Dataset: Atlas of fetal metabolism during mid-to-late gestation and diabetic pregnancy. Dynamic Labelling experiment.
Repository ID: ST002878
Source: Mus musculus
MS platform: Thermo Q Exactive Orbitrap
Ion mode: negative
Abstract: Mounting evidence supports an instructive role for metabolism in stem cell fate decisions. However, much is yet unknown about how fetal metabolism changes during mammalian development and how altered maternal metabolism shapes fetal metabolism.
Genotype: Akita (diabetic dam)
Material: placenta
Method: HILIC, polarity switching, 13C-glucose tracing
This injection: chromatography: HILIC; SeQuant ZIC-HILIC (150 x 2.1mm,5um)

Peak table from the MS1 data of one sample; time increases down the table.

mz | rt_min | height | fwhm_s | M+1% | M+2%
351.131 | 3.42 | 2.7e4 | 13 | - | -
178.016 | 3.47 | 6.0e4 | 33 | - | -
180.925 | 3.47 | 4.7e4 | 39 | - | -
326.123 | 3.47 | 3.5e4 | 46 | - | -
167.052 | 3.47 | 3.4e4 | 55 | - | -
201.036 | 3.47 | 2.8e4 | 16 | - | -
224.011 | 3.47 | 2.4e4 | 49 | - | -
246.897 | 3.52 | 7.2e4 | 39 | - | -
276.084 | 3.52 | 5.3e4 | 26 | - | -
288.070 | 3.52 | 4.7e4 | 16 | - | -
198.953 | 3.52 | 4.5e4 | 142 | - | -
172.096 | 3.52 | 4.2e4 | 70 | - | -
72.992 | 3.52 | 2.7e4 | 29 | - | -
237.087 | 3.52 | 2.6e4 | 33 | - | -
192.064 | 3.58 | 1.8e5 | 23 | - | -
115.019 | 3.58 | 1.8e5 | 26 | - | -
71.012 | 3.58 | 1.7e5 | 29 | - | -
74.022 | 3.58 | 9.8e4 | 26 | - | -
292.139 | 3.58 | 8.0e4 | 53 | - | -
118.029 | 3.58 | 6.2e4 | 23 | - | -
230.113 | 3.58 | 6.0e4 | 26 | - | -
146.981 | 3.58 | 4.2e4 | 23 | - | -
298.159 | 3.58 | 3.3e4 | 46 | - | -
248.894 | 3.58 | 2.9e4 | 42 | - | -
89.017 | 3.63 | 1.9e5 | 23 | - | -
270.974 | 3.63 | 8.2e4 | 29 | - | -
201.056 | 3.63 | 6.8e4 | 29 | - | -
350.107 | 3.63 | 6.0e4 | 26 | - | -
114.023 | 3.63 | 4.2e4 | 26 | - | -
258.920 | 3.63 | 2.9e4 | 76 | - | -
73.028 | 3.69 | 1.4e5 | 29 | - | -
350.868 | 3.69 | 6.0e4 | 103 | - | -
416.840 | 3.69 | 5.1e4 | 103 | - | -
328.043 | 3.69 | 5.0e4 | 36 | - | -
148.951 | 3.69 | 3.2e4 | 10 | - | -
185.110 | 3.69 | 3.1e4 | 241 | - | -
217.051 | 3.74 | 1.2e5 | 16 | - | -
202.028 | 3.74 | 9.2e4 | 26 | - | -
226.082 | 3.74 | 6.8e4 | 29 | - | -
251.077 | 3.74 | 2.4e4 | 16 | - | -
632.169 | 3.74 | 2.0e4 | 61 | - | -
131.070 | 3.74 | 1.8e4 | 116 | - | -
308.124 | 3.80 | 7.8e4 | 23 | - | -
219.076 | 3.80 | 5.3e4 | 33 | - | -
170.081 | 3.80 | 1.5e4 | 16 | - | -
282.909 | 3.80 | 1.4e4 | 19 | - | -
124.039 | 3.80 | 9.0e3 | 19 | - | -
204.062 | 3.85 | 8.6e4 | 13 | - | -
149.044 | 3.85 | 5.6e4 | 19 | - | -
173.983 | 3.85 | 3.3e4 | 16 | - | -
185.092 | 3.85 | 3.1e4 | 33 | - | -
415.181 | 3.85 | 2.7e4 | 16 | - | -
239.063 | 3.85 | 1.7e4 | 19 | - | -
209.089 | 3.85 | 1.6e4 | 79 | - | -
215.102 | 3.85 | 1.3e4 | 16 | - | -
454.315 | 3.85 | 1.2e4 | 16 | - | -
265.118 | 3.85 | 1.1e4 | 16 | - | -
224.081 | 3.85 | 1.0e4 | 49 | - | -
219.112 | 3.85 | 9.4e3 | 46 | - | -
185.963 | 3.85 | 9.1e3 | 23 | - | -
159.076 | 3.90 | 1.5e5 | 16 | - | -
164.056 | 3.90 | 8.3e4 | 23 | - | -
181.035 | 3.90 | 2.4e4 | 23 | - | -
320.894 | 3.90 | 1.6e4 | 23 | - | -
359.039 | 3.90 | 1.3e4 | 23 | - | -
260.128 | 3.90 | 1.2e4 | 33 | - | -
360.886 | 3.90 | 9.5e3 | 19 | - | -
162.959 | 3.96 | 1.8e5 | 36 | - | -
322.113 | 3.96 | 1.2e5 | 36 | 15 | -
173.007 | 3.96 | 1.1e5 | 16 | - | -
156.101 | 3.96 | 1.1e5 | 26 | 9 | -
220.092 | 3.96 | 9.1e4 | 29 | 18 | 12
184.966 | 3.96 | 3.4e4 | 65 | - | -
110.034 | 3.96 | 3.1e4 | 33 | - | -
110.023 | 3.96 | 2.5e4 | 138 | - | -
190.008 | 3.96 | 2.5e4 | 23 | - | -
305.035 | 3.96 | 2.0e4 | 16 | - | -
156.011 | 3.96 | 1.8e4 | 138 | - | -
293.897 | 3.96 | 1.7e4 | 46 | - | -
316.175 | 3.96 | 1.2e4 | 26 | - | -
359.869 | 3.96 | 1.2e4 | 42 | - | -
216.123 | 3.96 | 8.8e3 | 19 | - | -
243.061 | 4.01 | 1.5e5 | 26 | 13 | -
189.086 | 4.01 | 1.4e5 | 20 | - | -
196.071 | 4.01 | 1.1e5 | 32 | 10 | 9
310.876 | 4.01 | 7.7e4 | 139 | - | -
150.015 | 4.01 | 7.5e4 | 29 | - | -
155.008 | 4.01 | 6.9e4 | 13 | - | -
195.043 | 4.01 | 5.9e4 | 20 | - | -
130.040 | 4.01 | 5.2e4 | 33 | - | -
265.043 | 4.01 | 5.1e4 | 20 | - | -
296.099 | 4.01 | 4.8e4 | 36 | - | -
218.102 | 4.01 | 3.9e4 | 29 | - | -
176.055 | 4.01 | 3.3e4 | 29 | - | -
321.010 | 4.01 | 1.7e4 | 39 | - | -
200.055 | 4.01 | 1.4e4 | 20 | - | -
293.068 | 4.01 | 1.3e4 | 23 | - | -
199.071 | 4.01 | 1.3e4 | 20 | - | -
432.813 | 4.01 | 1.3e4 | 46 | - | -
168.065 | 4.01 | 1.1e4 | 20 | - | -
149.059 | 4.01 | 1.0e4 | 20 | - | -
170.044 | 4.01 | 9.8e3 | 19 | - | -
433.947 | 4.01 | 9.7e3 | 20 | - | -
245.077 | 4.07 | 1.5e5 | 23 | 11 | -
253.075 | 4.07 | 9.9e4 | 26 | 12 | -
154.946 | 4.07 | 7.6e4 | 42 | - | -
194.001 | 4.07 | 7.2e4 | 26 | - | -
123.001 | 4.07 | 2.5e4 | 23 | - | -
267.059 | 4.07 | 2.2e4 | 23 | - | -
135.065 | 4.07 | 2.0e4 | 39 | - | -
253.049 | 4.07 | 1.9e4 | 20 | - | -
393.955 | 4.07 | 1.8e4 | 49 | - | -
174.039 | 4.07 | 1.8e4 | 20 | - | -
255.980 | 4.07 | 1.5e4 | 29 | - | -
194.904 | 4.07 | 1.4e4 | 23 | - | -
244.092 | 4.07 | 1.2e4 | 23 | - | -
105.054 | 4.07 | 9.2e3 | 23 | - | -
198.112 | 4.12 | 6.8e4 | 29 | - | -
262.976 | 4.12 | 4.5e4 | 20 | - | -
144.029 | 4.12 | 4.4e4 | 23 | - | -
206.004 | 4.12 | 3.4e4 | 16 | - | -
302.968 | 4.12 | 3.1e4 | 20 | - | -
236.997 | 4.12 | 2.8e4 | 20 | - | -
92.024 | 4.12 | 2.1e4 | 63 | - | -
318.942 | 4.12 | 2.1e4 | 16 | - | -
140.985 | 4.12 | 2.1e4 | 63 | - | -
139.050 | 4.12 | 2.0e4 | 23 | - | -
384.914 | 4.12 | 2.0e4 | 13 | - | -
134.022 | 4.12 | 1.9e4 | 16 | - | -
404.129 | 4.12 | 1.8e4 | 16 | - | -
411.125 | 4.12 | 1.7e4 | 26 | - | -
201.112 | 4.12 | 1.4e4 | 39 | - | -
98.005 | 4.12 | 1.3e4 | 20 | - | -
210.043 | 4.12 | 1.1e4 | 20 | - | -
279.038 | 4.18 | 8.2e4 | 16 | - | -
197.004 | 4.18 | 7.3e4 | 20 | - | -
172.985 | 4.18 | 6.2e4 | 23 | - | -
136.027 | 4.18 | 4.5e4 | 20 | - | -
126.018 | 4.18 | 4.2e4 | 23 | - | -
91.038 | 4.18 | 4.2e4 | 20 | - | -
310.095 | 4.18 | 3.3e4 | 36 | - | -
278.950 | 4.18 | 3.3e4 | 23 | - | -
281.035 | 4.18 | 2.9e4 | 16 | - | -
293.050 | 4.18 | 2.5e4 | 13 | - | -
447.207 | 4.18 | 2.3e4 | 33 | - | -
281.053 | 4.18 | 2.2e4 | 13 | - | -
288.107 | 4.18 | 2.0e4 | 13 | - | -
212.978 | 4.18 | 2.0e4 | 13 | - | -
318.080 | 4.18 | 2.0e4 | 13 | - | -
316.115 | 4.18 | 1.6e4 | 33 | - | -
324.073 | 4.18 | 1.6e4 | 16 | - | -
137.023 | 4.18 | 1.4e4 | 42 | - | -
346.055 | 4.18 | 1.4e4 | 16 | - | -
144.044 | 4.23 | 1.6e5 | 20 | - | -
146.059 | 4.23 | 1.4e5 | 16 | - | -
249.006 | 4.23 | 1.1e5 | 16 | - | -
207.076 | 4.23 | 9.7e4 | 20 | - | -
188.044 | 4.23 | 7.9e4 | 16 | - | -
219.097 | 4.23 | 7.0e4 | 33 | - | -
313.137 | 4.23 | 6.7e4 | 13 | - | -
168.026 | 4.23 | 6.3e4 | 23 | - | -
278.123 | 4.23 | 5.3e4 | 32 | 23 | -
218.019 | 4.23 | 3.6e4 | 13 | - | -
130.078 | 4.23 | 3.6e4 | 26 | - | -
84.044 | 4.23 | 3.2e4 | 23 | - | -
267.097 | 4.23 | 3.1e4 | 29 | - | -
343.110 | 4.23 | 2.7e4 | 13 | - | -
182.011 | 4.23 | 2.7e4 | 13 | - | -
232.923 | 4.23 | 2.4e4 | 26 | - | -
245.038 | 4.23 | 2.0e4 | 16 | - | -
209.053 | 4.23 | 2.0e4 | 23 | - | -
208.019 | 4.23 | 1.8e4 | 20 | - | -
418.182 | 4.23 | 1.8e4 | 42 | - | -
207.048 | 4.23 | 1.6e4 | 20 | - | -
417.178 | 4.23 | 1.6e4 | 13 | - | -
262.871 | 4.23 | 1.5e4 | 20 | - | -
231.022 | 4.23 | 1.2e4 | 13 | - | -
294.108 | 4.23 | 1.0e4 | 20 | - | -
74.023 | 4.29 | 1.2e5 | 29 | - | -
130.080 | 4.29 | 1.1e5 | 16 | - | -
172.956 | 4.29 | 1.1e5 | 42 | - | -
104.034 | 4.29 | 4.0e4 | 23 | - | -
176.001 | 4.29 | 3.9e4 | 16 | - | -
130.094 | 4.29 | 2.8e4 | 32 | - | -
284.143 | 4.29 | 2.7e4 | 29 | - | -
229.058 | 4.29 | 2.5e4 | 20 | - | -
176.070 | 4.29 | 2.5e4 | 26 | - | -
82.028 | 4.29 | 2.3e4 | 106 | - | -
326.186 | 4.29 | 2.0e4 | 141 | - | -
162.054 | 4.29 | 1.9e4 | 20 | - | -
253.118 | 4.29 | 1.8e4 | 16 | - | -
206.910 | 4.29 | 1.5e4 | 42 | - | -
336.326 | 4.29 | 1.5e4 | 55 | - | -
271.227 | 4.29 | 1.3e4 | 79 | - | -
200.172 | 4.29 | 1.3e4 | 102 | - | -
70.028 | 4.29 | 1.2e4 | 13 | - | -
132.866 | 4.29 | 1.2e4 | 19 | - | -
169.060 | 4.29 | 1.0e4 | 33 | - | -
283.163 | 4.34 | 1.1e5 | 16 | - | -
244.904 | 4.34 | 1.1e5 | 98 | - | -
158.081 | 4.34 | 9.4e4 | 32 | - | -
122.974 | 4.34 | 6.6e4 | 60 | - | -
170.078 | 4.34 | 6.1e4 | 23 | - | -
106.979 | 4.34 | 2.9e4 | 13 | - | -
174.015 | 4.34 | 2.8e4 | 16 | - | -
214.068 | 4.34 | 2.2e4 | 20 | - | -
225.053 | 4.34 | 2.2e4 | 26 | - | -
253.905 | 4.34 | 1.9e4 | 49 | - | -
283.067 | 4.34 | 1.7e4 | 16 | - | -
160.087 | 4.34 | 1.5e4 | 26 | - | -
327.983 | 4.34 | 1.5e4 | 46 | - | -
185.055 | 4.34 | 1.4e4 | 36 | - | -
173.956 | 4.34 | 1.2e4 | 33 | - | -
196.063 | 4.34 | 1.1e4 | 39 | - | -
184.060 | 4.34 | 9.4e3 | 20 | - | -
377.140 | 4.34 | 9.2e3 | 33 | - | -
199.005 | 4.34 | 8.8e3 | 20 | - | -
130.081 | 4.40 | 1.2e5 | 32 | - | -
301.119 | 4.40 | 9.7e4 | 16 | - | -
337.043 | 4.40 | 5.2e4 | 25 | - | -
113.023 | 4.40 | 5.1e4 | 26 | - | -
260.878 | 4.40 | 3.8e4 | 29 | - | -
178.932 | 4.40 | 3.2e4 | 58 | - | -
113.059 | 4.40 | 3.0e4 | 83 | - | -
366.102 | 4.40 | 3.0e4 | 29 | - | -
326.850 | 4.40 | 2.7e4 | 42 | - | -
117.054 | 4.40 | 2.6e4 | 58 | - | -
250.056 | 4.40 | 2.0e4 | 32 | - | -
366.842 | 4.40 | 1.8e4 | 42 | - | -
291.199 | 4.40 | 1.6e4 | 102 | - | -
269.211 | 4.40 | 1.5e4 | 129 | - | -
169.085 | 4.40 | 1.5e4 | 48 | - | -
159.028 | 4.40 | 1.3e4 | 19 | - | -
142.086 | 4.45 | 1.7e5 | 26 | 9 | -
203.066 | 4.45 | 1.0e5 | 29 | 12 | -
205.008 | 4.45 | 5.1e4 | 19 | - | -
161.044 | 4.45 | 4.5e4 | 29 | - | -
185.020 | 4.45 | 3.7e4 | 22 | - | -
91.030 | 4.45 | 3.2e4 | 31 | - | -
204.969 | 4.45 | 2.9e4 | 19 | - | -
246.980 | 4.45 | 2.3e4 | 19 | - | -
220.943 | 4.45 | 2.2e4 | 16 | - | -
206.076 | 4.45 | 1.8e4 | 22 | - | -
359.123 | 4.45 | 1.7e4 | 32 | - | -
199.090 | 4.45 | 1.5e4 | 13 | - | -
269.102 | 4.45 | 1.4e4 | 73 | - | -
256.092 | 4.45 | 1.2e4 | 16 | - | -
109.940 | 4.45 | 1.0e4 | 42 | - | -
188.035 | 4.50 | 8.6e4 | 19 | - | -
224.089 | 4.50 | 5.9e4 | 28 | - | -
103.013 | 4.50 | 5.2e4 | 19 | - | -
137.034 | 4.50 | 4.4e4 | 58 | - | -
183.026 | 4.50 | 4.2e4 | 25 | - | -
83.012 | 4.50 | 4.0e4 | 31 | - | -
143.033 | 4.50 | 3.8e4 | 70 | - | -
270.101 | 4.50 | 3.1e4 | 22 | - | -
230.057 | 4.50 | 2.9e4 | 13 | - | -
166.045 | 4.50 | 2.5e4 | 67 | - | -
141.015 | 4.50 | 2.2e4 | 19 | - | -
123.005 | 4.50 | 2.1e4 | 16 | - | -
180.099 | 4.50 | 1.9e4 | 16 | - | -
404.165 | 4.50 | 1.7e4 | 35 | - | -
350.108 | 4.50 | 1.4e4 | 16 | - | -
328.154 | 4.50 | 1.3e4 | 42 | - | -
229.070 | 4.50 | 1.2e4 | 45 | - | -
226.096 | 4.50 | 1.2e4 | 19 | - | -
208.096 | 4.50 | 1.0e4 | 45 | - | -
294.992 | 4.55 | 1.7e5 | 16 | - | -
155.044 | 4.55 | 1.5e5 | 31 | - | -
319.075 | 4.55 | 1.0e5 | 16 | - | -
100.039 | 4.55 | 9.2e4 | 19 | - | -
99.007 | 4.55 | 9.0e4 | 22 | - | -
293.996 | 4.55 | 4.4e4 | 13 | - | -
286.089 | 4.55 | 4.1e4 | 28 | - | -
329.046 | 4.55 | 3.1e4 | 19 | - | -
182.056 | 4.55 | 3.0e4 | 22 | - | -
492.168 | 4.55 | 2.9e4 | 15 | - | -
255.109 | 4.55 | 2.2e4 | 32 | - | -
338.046 | 4.55 | 2.1e4 | 16 | - | -
342.121 | 4.55 | 2.0e4 | 13 | - | -
345.020 | 4.55 | 1.9e4 | 15 | - | -
158.968 | 4.55 | 1.8e4 | 25 | - | -
221.080 | 4.55 | 1.6e4 | 99 | - | -
125.096 | 4.55 | 1.4e4 | 99 | - | -
130.101 | 4.55 | 1.3e4 | 25 | - | -
133.064 | 4.55 | 1.2e4 | 55 | - | -
107.043 | 4.55 | 1.1e4 | 26 | - | -
305.028 | 4.61 | 1.2e5 | 25 | - | -
225.098 | 4.61 | 8.7e4 | 16 | - | -
142.994 | 4.61 | 6.7e4 | 28 | - | -
293.113 | 4.61 | 5.5e4 | 34 | - | -
180.032 | 4.61 | 4.0e4 | 37 | - | -
351.054 | 4.61 | 3.6e4 | 19 | - | -
113.034 | 4.61 | 3.5e4 | 31 | - | -
322.058 | 4.61 | 3.5e4 | 13 | - | -
262.027 | 4.61 | 2.1e4 | 30 | - | -
182.987 | 4.61 | 1.7e4 | 60 | - | -
145.001 | 4.61 | 1.4e4 | 16 | - | -
262.144 | 4.61 | 1.3e4 | 57 | - | -
142.049 | 4.61 | 1.2e4 | 64 | - | -
105.054 | 4.61 | 1.2e4 | 70 | - | -
121.039 | 4.61 | 9.8e3 | 53 | - | -
270.082 | 4.66 | 1.5e5 | 21 | 21 | 25
268.069 | 4.66 | 1.1e5 | 21 | - | -
160.096 | 4.66 | 1.1e5 | 28 | - | -
158.117 | 4.66 | 6.8e4 | 28 | - | -
281.087 | 4.66 | 6.8e4 | 21 | - | -
192.032 | 4.66 | 6.1e4 | 38 | - | -
307.103 | 4.66 | 4.7e4 | 19 | - | -
470.187 | 4.66 | 4.2e4 | 19 | - | -
535.151 | 4.66 | 2.2e4 | 12 | - | -
168.080 | 4.66 | 2.1e4 | 86 | - | -
152.070 | 4.66 | 1.9e4 | 132 | - | -
220.117 | 4.66 | 1.6e4 | 22 | - | -
240.142 | 4.66 | 1.6e4 | 106 | - | -
114.957 | 4.66 | 1.3e4 | 103 | - | -
141.054 | 4.66 | 1.2e4 | 50 | - | -
144.974 | 4.71 | 1.7e5 | 31 | - | -
384.151 | 4.71 | 9.5e4 | 18 | - | -
422.106 | 4.71 | 9.0e4 | 18 | 15 | -
264.107 | 4.71 | 8.1e4 | 16 | - | -
267.087 | 4.71 | 6.3e4 | 25 | - | -
187.083 | 4.71 | 6.0e4 | 44 | - | -
116.065 | 4.71 | 5.8e4 | 21 | - | -
200.103 | 4.71 | 3.7e4 | 22 | - | -
478.159 | 4.71 | 3.2e4 | 21 | - | -
348.089 | 4.71 | 3.1e4 | 25 | - | -
249.045 | 4.71 | 2.8e4 | 21 | - | -
165.075 | 4.71 | 2.7e4 | 12 | - | -
316.065 | 4.71 | 2.5e4 | 18 | - | -
178.053 | 4.71 | 2.5e4 | 28 | - | -
192.101 | 4.71 | 2.4e4 | 37 | - | -
173.044 | 4.71 | 2.3e4 | 112 | - | -
312.090 | 4.71 | 2.2e4 | 21 | - | -
233.076 | 4.71 | 2.0e4 | 12 | - | -
295.149 | 4.71 | 1.8e4 | 15 | - | -
190.070 | 4.71 | 1.7e4 | 60 | - | -
296.258 | 4.71 | 1.4e4 | 102 | - | -
146.986 | 4.71 | 1.4e4 | 106 | - | -
437.072 | 4.71 | 1.4e4 | 19 | - | -
227.164 | 4.71 | 1.3e4 | 47 | - | -
183.101 | 4.71 | 1.3e4 | 83 | - | -
283.132 | 4.71 | 1.2e4 | 18 | - | -
299.258 | 4.71 | 1.2e4 | 79 | - | -
241.071 | 4.71 | 1.1e4 | 34 | - | -
171.076 | 4.76 | 1.7e5 | 21 | - | -
320.160 | 4.76 | 1.6e5 | 15 | - | -
81.044 | 4.76 | 1.6e5 | 18 | - | -
171.065 | 4.76 | 9.4e4 | 27 | - | -
116.074 | 4.76 | 5.9e4 | 21 | - | -
142.065 | 4.76 | 5.7e4 | 18 | - | -
127.075 | 4.76 | 5.4e4 | 27 | - | -
141.065 | 4.76 | 4.8e4 | 15 | - | -
134.081 | 4.76 | 4.4e4 | 21 | - | -
159.091 | 4.76 | 4.2e4 | 12 | - | -
443.122 | 4.76 | 3.7e4 | 27 | - | -
401.113 | 4.76 | 3.4e4 | 21 | - | -
134.971 | 4.76 | 3.3e4 | 27 | - | -
281.029 | 4.76 | 3.3e4 | 15 | - | -
267.033 | 4.76 | 3.2e4 | 21 | - | -
157.096 | 4.76 | 3.2e4 | 24 | - | -
279.097 | 4.76 | 3.0e4 | 24 | - | -
317.131 | 4.76 | 2.9e4 | 15 | - | -
419.061 | 4.76 | 2.7e4 | 25 | - | -
265.056 | 4.76 | 2.7e4 | 15 | - | -
730.367 | 4.76 | 2.6e4 | 15 | - | -
613.288 | 4.76 | 2.6e4 | 15 | - | -
880.542 | 4.76 | 2.5e4 | 12 | - | -
763.463 | 4.76 | 2.5e4 | 15 | - | -
170.081 | 4.76 | 2.3e4 | 54 | - | -
529.307 | 4.76 | 2.1e4 | 12 | - | -
253.085 | 4.76 | 1.9e4 | 102 | - | -
228.098 | 4.76 | 1.9e4 | 18 | - | -
196.055 | 4.76 | 1.9e4 | 24 | - | -
386.180 | 4.76 | 1.8e4 | 79 | - | -
635.270 | 4.76 | 1.7e4 | 21 | - | -
116.933 | 4.76 | 1.7e4 | 109 | - | -
414.168 | 4.76 | 1.7e4 | 12 | - | -
242.113 | 4.76 | 1.7e4 | 15 | - | -
211.107 | 4.76 | 1.7e4 | 50 | - | -
306.075 | 4.76 | 1.6e4 | 74 | - | -
197.092 | 4.76 | 1.6e4 | 63 | - | -
162.076 | 4.76 | 1.5e4 | 15 | - | -
215.091 | 4.76 | 1.5e4 | 96 | - | -
174.076 | 4.76 | 1.5e4 | 12 | - | -
162.946 | 4.76 | 1.4e4 | 15 | - | -
242.102 | 4.76 | 1.3e4 | 73 | - | -
244.118 | 4.76 | 1.2e4 | 21 | - | -
184.060 | 4.76 | 1.2e4 | 31 | - | -
223.107 | 4.76 | 1.2e4 | 47 | - | -
169.104 | 4.76 | 1.1e4 | 15 | - | -
196.027 | 4.81 | 1.6e5 | 21 | - | -
433.192 | 4.81 | 1.0e5 | 31 | 19 | -
160.060 | 4.81 | 8.5e4 | 27 | - | -
125.034 | 4.81 | 8.0e4 | 18 | - | -
198.990 | 4.81 | 7.1e4 | 28 | - | -
181.035 | 4.81 | 6.9e4 | 18 | - | -
240.045 | 4.81 | 6.6e4 | 27 | - | -
357.124 | 4.81 | 6.0e4 | 27 | - | -
168.040 | 4.81 | 5.8e4 | 18 | - | -
